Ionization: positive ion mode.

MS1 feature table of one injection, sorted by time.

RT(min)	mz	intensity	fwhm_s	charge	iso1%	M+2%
0.11	231.907	5.5e3	2	-	-	-
0.11	187.057	5.5e3	3	-	-	-
0.12	126.989	4.5e3	7	-	-	-
0.15	279.092	6.9e3	15	-	-	-
0.19	126.994	4.2e3	2	-	-	-
0.22	218.974	4.4e3	7	-	-	-
0.23	231.907	5.7e3	8	-	-	-
0.23	126.989	4.3e3	3	-	-	-
0.24	231.904	5.4e3	2	-	-	-
0.25	177.952	6.4e3	3	-	-	-
0.25	144.999	4.5e3	3	-	-	-
0.25	255.010	4.2e3	2	-	-	-
0.26	220.023	7.0e3	8	-	-	-
0.27	295.119	2.0e4	2	1	11	57
0.27	265.143	1.9e4	2	-	-	-
0.27	305.148	1.3e4	3	1	11	-
0.27	182.984	5.1e3	14	-	-	-
0.27	267.146	9.0e3	3	-	-	-
0.27	293.117	4.6e3	2	-	-	-
0.27	202.010	4.5e3	6	-	-	-
0.28	259.143	8.7e3	3	-	-	-
0.28	308.163	7.0e3	3	2	35	-
0.28	185.022	6.3e3	2	-	-	-
0.28	455.235	5.7e3	2	-	-	-
0.28	289.491	5.0e3	2	-	-	-
0.29	313.168	7.8e3	3	3	41	-
0.29	146.164	2.0e4	2	-	-	-
0.30	141.136	6.9e3	3	-	-	-
0.30	187.055	1.7e4	2	-	-	-
0.30	274.965	8.5e3	2	-	-	-
0.30	126.994	7.8e3	3	-	-	-
0.30	210.133	6.2e3	2	-	-	-
0.30	168.022	4.7e3	2	-	-	-
0.30	271.916	4.5e3	13	-	-	-
0.31	260.010	2.7e4	1	-	-	-
0.31	112.005	2.4e4	2	-	-	-
0.31	255.942	2.3e4	2	-	-	-
0.31	111.008	2.2e4	2	-	-	-
0.31	151.033	2.1e4	2	1	16	14
0.31	82.012	2.0e4	2	1	14	-
